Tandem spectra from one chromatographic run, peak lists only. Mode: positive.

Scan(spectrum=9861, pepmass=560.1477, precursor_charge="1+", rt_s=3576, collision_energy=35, ions=[(541.3882,999),(499.3638,934),(315.1653,898),(513.3888,709),(471.4599,591),(446.2680,543),(516.1667,429),(312.1449,408),(396.2589,363),(314.0804,361),(542.1715,330),(424.2092,330),(519.8761,327),(393.4659,312),(479.0883,309),(485.3488,285),(515.1274,284),(398.2266,280),(405.4666,275),(390.1113,248),(355.1779,241),(470.2476,216),(455.4209,212),(292.9467,211),(387.4489,206),(415.4400,198),(511.5033,197),(404.0932,194),(543.1190,194),(498.2173,193),(429.7353,185),(391.4369,177),(489.0170,176),(271.1419,170),(532.0012,170),(372.8491,159)])

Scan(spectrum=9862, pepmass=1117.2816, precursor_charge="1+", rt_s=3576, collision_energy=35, ions=[(916.5215,999),(967.1782,739),(617.1834,705),(971.1012,347),(975.5342,299),(997.8947,274),(599.4216,228),(869.6914,228),(441.2132,227),(982.1569,227),(679.3690,212),(755.4161,181),(934.5560,181),(520.5095,166),(928.6653,152),(945.5352,150)])

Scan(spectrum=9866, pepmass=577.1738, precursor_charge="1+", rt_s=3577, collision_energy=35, ions=[(559.3575,999),(396.1217,848),(558.3361,558),(394.9090,545),(495.3340,264),(540.8793,253),(561.4611,224),(496.0228,172),(533.0266,164),(543.7285,153),(518.2934,143),(547.2285,135),(456.3313,133),(447.6954,133),(560.3327,124),(439.3510,123),(490.3064,123),(329.1957,122),(446.1956,111),(231.2471,100),(310.2159,94),(359.2054,93),(500.0060,93),(520.9523,91),(278.7354,88),(503.7829,88),(534.4771,86),(315.1953,85),(485.1325,81),(491.2460,80),(473.4304,80),(414.8495,76),(281.1940,75),(486.7573,70),(222.0672,67),(377.4165,66)])

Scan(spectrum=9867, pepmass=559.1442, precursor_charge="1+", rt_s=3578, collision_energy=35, ions=[(542.2941,999),(541.4602,422),(427.7701,338),(529.8080,315),(515.2214,289),(330.7191,230),(523.6089,223),(531.4837,203),(546.4781,202),(425.0110,191),(543.3428,182),(478.9158,181),(295.2684,169),(421.8218,154),(226.9600,139),(368.9490,137),(402.3681,137),(493.8803,132),(501.1729,130),(329.2531,127),(491.1051,125),(499.5176,120),(459.0507,118),(176.9639,113),(354.4173,111),(241.1788,101),(310.9982,101),(462.7604,101),(232.8651,101),(212.9926,100),(467.2549,91),(269.1431,91),(448.6548,88),(370.1818,87),(163.0058,86),(371.2003,85)])

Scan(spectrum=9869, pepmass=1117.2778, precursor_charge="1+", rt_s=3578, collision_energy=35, ions=[(987.3455,999),(1036.1887,699),(955.7683,364),(1099.4823,290),(485.3293,247),(1098.4749,171)])

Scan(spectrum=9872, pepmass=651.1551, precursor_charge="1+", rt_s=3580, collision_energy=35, ions=[(271.0385,999),(519.1780,607),(565.1075,50),(433.0927,43)])

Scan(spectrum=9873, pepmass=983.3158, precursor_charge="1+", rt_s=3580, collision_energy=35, ions=[(822.3197,999),(966.3350,721),(519.0464,601),(736.3706,569),(735.4091,440),(520.2885,343),(717.9429,230),(804.5874,186),(386.0994,177),(733.3573,152),(349.1376,141),(561.3687,121),(820.1429,119),(543.3710,106),(965.3436,90),(652.3372,85),(727.1927,82),(432.7179,76),(758.2602,72),(805.5577,68),(760.1711,66),(404.0647,65),(384.9365,63),(863.6726,63),(693.0506,62),(391.1886,61),(668.1073,54),(497.3954,51),(940.2007,48),(701.0846,43),(284.2301,43),(638.5993,43),(923.3241,43),(620.2430,42),(898.0509,42),(572.0415,42)])

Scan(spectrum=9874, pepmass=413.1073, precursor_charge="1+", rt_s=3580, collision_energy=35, ions=[(395.3402,999),(394.3157,722),(301.2260,213),(339.2418,118),(368.1557,109),(311.1432,78),(397.8604,76),(145.9923,75),(241.3026,64),(328.8150,53),(271.2645,52),(376.9687,47),(325.1811,44),(247.2623,44),(385.2785,43),(281.0488,43),(213.1989,43),(156.1238,41),(331.0875,40),(340.1664,40)])

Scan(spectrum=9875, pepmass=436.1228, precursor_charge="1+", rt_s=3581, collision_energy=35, ions=[(272.0845,999),(290.1183,171),(228.0968,147),(147.0376,118),(125.9640,109),(186.0654,102),(168.1108,90),(350.1484,56),(359.0939,54),(418.2122,50),(254.1190,43)])

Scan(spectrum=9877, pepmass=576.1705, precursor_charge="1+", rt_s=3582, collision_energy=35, ions=[(394.9160,999),(558.4982,646),(557.3915,147),(438.4014,82),(358.7927,65),(490.4632,56)])

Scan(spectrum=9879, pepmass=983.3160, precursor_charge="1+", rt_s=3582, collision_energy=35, ions=[(736.3300,999),(822.4724,833),(966.2231,697),(519.1715,515),(735.3234,359),(520.0668,318),(384.9468,237),(715.4675,194),(366.9855,140),(898.2986,135),(368.0746,122),(572.4467,119),(461.2971,113),(349.3203,90),(403.0186,89),(350.1275,89),(553.2400,85),(386.1455,83),(683.3864,78),(786.5413,73),(354.9116,73),(832.8163,73),(396.3136,72),(665.3099,72),(283.0834,69),(452.1591,69),(530.9104,68),(967.2253,64),(758.2839,64),(862.3370,55),(814.3909,54),(313.9172,53),(561.1550,50),(562.4130,50),(313.0729,48),(337.2297,47)])

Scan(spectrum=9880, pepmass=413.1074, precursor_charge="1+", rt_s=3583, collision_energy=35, ions=[(395.3750,999),(394.4478,643),(339.2159,174),(311.3869,144),(281.2615,114),(352.4222,111),(371.9033,100),(229.1530,84),(170.9969,84),(396.2028,76),(320.1733,69),(255.0913,67),(367.1523,62),(170.1911,55),(327.0129,53),(225.0688,53),(354.3084,51),(353.3718,51),(340.3136,50),(163.0523,46),(269.1111,44)])

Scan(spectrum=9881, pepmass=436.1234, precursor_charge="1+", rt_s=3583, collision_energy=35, ions=[(272.1540,999),(290.0941,198),(228.1666,120),(186.0335,113),(146.9247,107),(125.9467,104),(168.0269,68),(359.1390,53),(418.1869,45),(254.0600,43)])

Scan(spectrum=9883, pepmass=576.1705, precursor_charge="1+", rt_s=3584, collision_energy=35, ions=[(394.8942,999),(558.7436,489),(558.0787,158),(557.3217,137),(376.9419,73),(531.2793,60),(541.3586,47),(358.9659,44)])

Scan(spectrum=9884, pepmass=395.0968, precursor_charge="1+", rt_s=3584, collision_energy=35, ions=[(146.9289,999),(230.9967,325),(377.0896,129),(291.1513,71),(127.0108,71),(273.1538,56),(165.0004,51),(119.0227,51),(212.9734,46)])

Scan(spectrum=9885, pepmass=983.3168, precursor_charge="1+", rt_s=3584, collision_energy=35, ions=[(519.1683,999),(822.5284,832),(735.5864,636),(736.3378,607),(966.5457,565),(821.8674,433),(520.1604,419),(714.7462,178),(386.0835,168),(403.0901,167),(942.9844,164),(804.2825,160),(760.1965,124),(384.8591,123),(718.2642,118),(802.3428,116),(948.5808,110),(448.1323,110),(374.4498,99),(848.2167,99),(634.1437,95),(404.2428,87),(807.9657,82),(716.1737,79),(554.2780,72),(314.0824,71),(727.9755,70),(313.1206,69),(715.5480,68),(543.0419,68),(560.8014,68),(358.0222,65),(965.4131,60),(367.2625,56),(391.1929,55),(412.2545,53)])

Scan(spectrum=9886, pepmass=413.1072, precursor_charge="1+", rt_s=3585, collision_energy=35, ions=[(395.2936,999),(394.3603,615),(355.0646,216),(285.2363,130),(403.8906,125),(404.8225,120),(384.7646,106),(309.1746,104),(135.1405,100),(221.1756,100),(198.9046,96),(297.3068,80),(353.1685,79),(371.4519,77),(132.9255,73),(391.9362,73),(271.2749,67),(367.7434,66),(337.2067,61),(277.9511,61),(283.2684,54),(385.4193,54),(325.2194,50),(306.1237,48),(227.0316,46),(243.1801,45),(336.3776,44),(269.0310,40),(264.2276,40)])

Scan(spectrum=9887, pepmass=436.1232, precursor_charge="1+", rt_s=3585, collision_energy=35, ions=[(272.0487,999),(290.0469,170),(228.1155,140),(125.9802,122),(186.1114,110),(147.0010,92),(168.1051,63),(350.1654,52),(418.1721,48),(254.1152,46)])

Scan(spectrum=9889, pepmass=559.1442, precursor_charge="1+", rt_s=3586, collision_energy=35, ions=[(394.9717,999),(540.8515,839),(531.2781,811),(541.5295,699),(523.1349,549),(540.1907,529),(459.9583,473),(311.1205,451),(512.6808,381),(292.0115,368),(508.4202,357),(346.8022,293),(499.4171,268),(373.3374,264),(511.1286,245),(527.3120,221),(265.2890,221),(427.3223,205),(514.2449,184),(231.2025,177),(309.2961,175),(528.2054,166),(319.1102,160),(544.2437,160),(223.1221,157),(270.9078,154),(470.5269,153),(496.5364,145),(219.1104,140),(242.0114,140),(494.0429,140),(384.2025,140),(179.0114,139),(549.4329,137),(212.1565,129),(364.8206,127)])

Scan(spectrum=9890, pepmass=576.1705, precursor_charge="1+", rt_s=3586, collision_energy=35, ions=[(395.1511,999),(558.6810,846),(394.4842,251),(557.7078,206),(556.1069,45),(503.1354,43)])

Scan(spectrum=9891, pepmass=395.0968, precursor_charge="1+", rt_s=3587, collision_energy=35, ions=[(147.0305,999),(231.0851,328),(377.2909,118),(126.9939,75),(273.0989,71),(213.0545,62),(291.0994,60),(165.0203,49)])

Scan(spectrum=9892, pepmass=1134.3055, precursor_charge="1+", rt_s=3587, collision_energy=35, ions=[(973.3364,999),(584.8745,950),(461.1575,919),(952.0009,815),(962.5614,492),(497.0732,288)])

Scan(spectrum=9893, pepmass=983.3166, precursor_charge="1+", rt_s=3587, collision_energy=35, ions=[(823.4298,999),(737.2683,662),(519.1456,321),(485.0465,320),(521.2100,276),(822.3197,270),(949.3989,220),(967.6112,207),(736.2155,205),(520.0463,205),(350.3130,192),(966.9830,167),(387.1004,159),(573.2990,151),(284.2746,141),(684.1118,138),(482.4597,136),(598.2960,136),(838.8304,115),(698.3672,103),(433.0836,100),(647.3326,99),(379.2390,98),(899.2278,93),(665.6144,93),(716.3426,84),(717.0988,80),(533.4659,79),(321.2188,77),(805.3413,73),(544.9794,70),(661.2784,69),(894.0582,65),(865.6450,64),(666.2913,64),(386.2547,59)])

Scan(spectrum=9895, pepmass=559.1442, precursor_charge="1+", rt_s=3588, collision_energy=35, ions=[(541.1808,999),(394.8230,816),(540.2408,339),(311.3286,254),(343.2388,198),(377.1928,180),(500.4100,174),(255.2363,172),(243.2002,154),(393.1003,140),(522.4582,133),(513.2484,127),(523.1812,127),(496.3840,121),(506.9943,117),(352.9820,117),(477.3071,111),(542.1692,99),(395.4518,99),(495.1012,93),(271.1158,89),(531.4046,81),(454.8038,77),(470.7085,77),(369.4205,73),(250.9000,72),(359.2449,68),(412.3753,67),(401.2625,64),(296.1924,61),(444.3892,60),(471.5186,57),(397.3643,55),(476.6569,54),(330.2268,54),(309.3802,54)])

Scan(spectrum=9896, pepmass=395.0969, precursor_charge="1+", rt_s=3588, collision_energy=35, ions=[(146.9747,999),(231.1068,326),(377.2590,118),(126.9131,67),(273.1016,57),(291.0973,56),(165.0463,52),(213.0140,48)])

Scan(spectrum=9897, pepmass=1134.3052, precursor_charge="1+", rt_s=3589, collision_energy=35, ions=[(972.5452,999),(918.4952,574),(973.5425,519),(844.5734,428),(827.0566,337),(693.4223,304),(1108.2356,304),(1049.1047,282),(988.0427,259),(1098.6029,214),(958.5835,214),(432.4247,192)])

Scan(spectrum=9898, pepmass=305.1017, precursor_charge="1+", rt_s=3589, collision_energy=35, ions=[(203.0348,999)])

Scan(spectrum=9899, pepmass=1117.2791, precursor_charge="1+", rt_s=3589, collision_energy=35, ions=[(439.1577,999),(768.5064,936),(932.6156,812),(1038.3214,624),(825.7889,466),(793.3124,426),(617.3095,426)])

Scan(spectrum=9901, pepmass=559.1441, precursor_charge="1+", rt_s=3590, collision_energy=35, ions=[(541.4079,999),(394.8660,725),(540.3042,311),(355.3723,287),(457.7713,276),(213.1369,237),(237.1113,187),(530.0244,177),(443.3795,165),(347.1487,164),(470.5681,158),(255.3039,154),(390.1594,152),(376.9979,150),(523.5567,150),(215.2458,146),(231.0582,134),(468.0823,120),(259.3051,119),(311.1890,119),(228.1587,116),(325.1403,116),(279.0999,114),(425.3268,109),(206.9115,101),(408.3624,99),(522.9179,87),(530.9812,85),(529.0745,84),(411.8959,81),(522.0598,79),(369.8480,77),(486.1533,73),(492.2702,73),(542.0872,71),(280.9825,68)])

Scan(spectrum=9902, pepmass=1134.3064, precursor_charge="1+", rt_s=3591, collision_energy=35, ions=[(972.5607,999),(955.2026,404),(997.0117,394),(917.1228,279),(803.5284,164)])

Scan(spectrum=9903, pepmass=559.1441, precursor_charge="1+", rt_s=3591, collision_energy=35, ions=[(543.2872,999),(542.2220,517),(532.8164,277),(516.2920,257),(447.1594,251),(439.0852,197),(276.9880,180),(348.0582,175),(431.4049,164),(355.2017,150),(418.3552,144),(514.4161,136),(354.3783,130),(552.6189,117),(482.4403,108),(271.1833,107),(398.4471,105),(531.4343,105),(344.2424,102),(290.0577,102),(534.2421,98),(551.9394,96),(207.1993,96),(371.2572,93),(314.9086,92),(467.3045,88),(527.4301,82),(275.0706,73),(382.2291,73),(328.2447,65),(218.0864,64),(475.2759,63),(267.3367,60),(395.0625,56),(329.0096,52),(388.2870,52)])

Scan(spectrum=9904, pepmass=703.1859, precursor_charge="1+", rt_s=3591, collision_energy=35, ions=[(491.0359,999),(685.2106,500),(540.2602,313),(541.3155,203),(678.5059,187),(667.4271,178),(621.3018,163),(666.1993,148),(455.2178,127),(387.3746,120),(587.4570,119),(659.1380,114),(271.1049,112),(543.5642,112),(649.2385,110),(569.0897,106),(267.0178,98),(657.5234,91),(655.2429,91),(684.2888,88),(425.0678,86),(535.0673,77),(459.3299,73),(291.2628,71),(437.1161,71),(226.1378,68),(339.0999,68),(522.9649,64),(337.4165,58),(579.1373,58),(429.4005,47),(308.8047,47),(475.5146,46),(454.4636,46),(481.4330,43),(384.4257,41)])

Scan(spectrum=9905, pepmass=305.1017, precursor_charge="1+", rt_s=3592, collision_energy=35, ions=[(202.9611,999)])

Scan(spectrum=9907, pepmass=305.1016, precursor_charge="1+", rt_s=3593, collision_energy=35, ions=[(202.9634,999)])

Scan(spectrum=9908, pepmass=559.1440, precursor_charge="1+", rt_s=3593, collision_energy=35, ions=[(543.3165,999),(544.1550,762),(542.3837,418),(469.5081,375),(348.1213,274),(517.3976,270),(501.3327,235),(525.3179,233),(511.0001,230),(431.2816,226),(546.3293,221),(449.5502,219),(398.3142,212),(285.0413,208),(164.1476,205),(397.4612,199),(310.1168,199),(401.4871,196),(516.3002,195),(476.0377,185),(548.7778,184),(533.0630,168),(514.4492,164),(470.4205,158),(295.1975,151),(425.4164,144),(286.1414,138),(271.2996,137),(395.4549,130),(488.7059,130),(319.8442,127),(423.3436,127),(457.4934,126),(529.3196,120),(218.9767,117),(487.1188,117)])

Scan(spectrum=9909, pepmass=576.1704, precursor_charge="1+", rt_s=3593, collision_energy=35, ions=[(496.2027,999),(560.4325,858),(561.2739,429),(414.1815,425),(559.4625,393),(487.2424,217),(383.1873,161),(516.2554,139),(396.7648,121),(373.3699,121),(508.8987,109),(562.3632,106),(569.3019,103),(524.9255,100),(464.9887,97),(518.3128,94),(547.0906,93),(447.3687,91),(433.4894,87),(397.3881,85),(542.6638,83),(422.0515,79),(478.4265,77),(297.1249,74),(549.4926,71),(384.3522,70),(314.6953,65),(312.7740,64),(517.2031,58),(536.2534,55),(243.0134,55),(488.5845,53),(230.9142,53),(219.2167,52),(541.6474,50),(534.2803,49)])

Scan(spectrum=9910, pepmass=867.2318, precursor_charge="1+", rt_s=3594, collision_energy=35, ions=[(732.3780,999),(733.6574,405),(849.3804,339),(795.2449,262),(619.3636,174),(758.7349,160),(800.3016,155),(823.5640,148),(703.5339,137),(566.5963,133),(601.4870,125),(271.2027,103),(438.2926,102),(350.2496,88),(748.8240,82),(543.8844,80),(583.3561,73),(831.7645,72)])

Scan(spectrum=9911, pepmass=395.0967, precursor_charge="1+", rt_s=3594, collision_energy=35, ions=[(146.9654,999),(148.0037,731),(378.2136,398),(232.1132,377),(377.3336,251),(231.1545,177),(126.9732,89),(292.2925,69),(120.0170,67),(256.1961,54),(165.0404,50),(119.0008,50),(166.0762,47)])

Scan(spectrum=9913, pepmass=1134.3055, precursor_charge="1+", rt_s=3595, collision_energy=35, ions=[(1097.2832,999),(790.3575,449),(607.4882,433),(973.0364,361),(1106.3838,324),(954.9016,316),(1088.1956,299),(907.4641,287),(371.0828,251),(1072.7528,251),(953.3650,210),(1090.0651,160),(779.5358,160),(633.2959,158)])

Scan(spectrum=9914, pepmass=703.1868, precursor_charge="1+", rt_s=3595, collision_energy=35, ions=[(491.0286,999),(685.3185,659),(290.6920,495),(309.0106,425),(519.5340,382),(541.4241,379),(225.0788,353),(472.9935,290),(666.9588,285),(656.7122,274),(328.9251,249),(522.3758,235),(621.9633,232),(551.6182,217),(265.3253,211),(565.3333,204),(525.4401,194),(235.1051,190),(453.1254,189),(460.5184,187),(527.4971,186),(333.3767,186),(539.9621,185),(555.5472,174),(671.7827,155),(403.2207,155),(543.1362,151),(659.6261,143),(617.2156,140),(533.4042,140),(250.9887,136),(349.1863,136),(567.9629,135),(418.8925,132),(613.0922,128),(495.7416,126)])

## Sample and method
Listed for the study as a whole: Petroselinum crispum, blank sample
Acquired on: LTQ-FT (Thermo Fisher Scientific)
Run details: cultivar: Paramount; treatment: greenhouse grown, 34S labeled; tissue: shoot
Dataset: LC-MS analysis of parsley
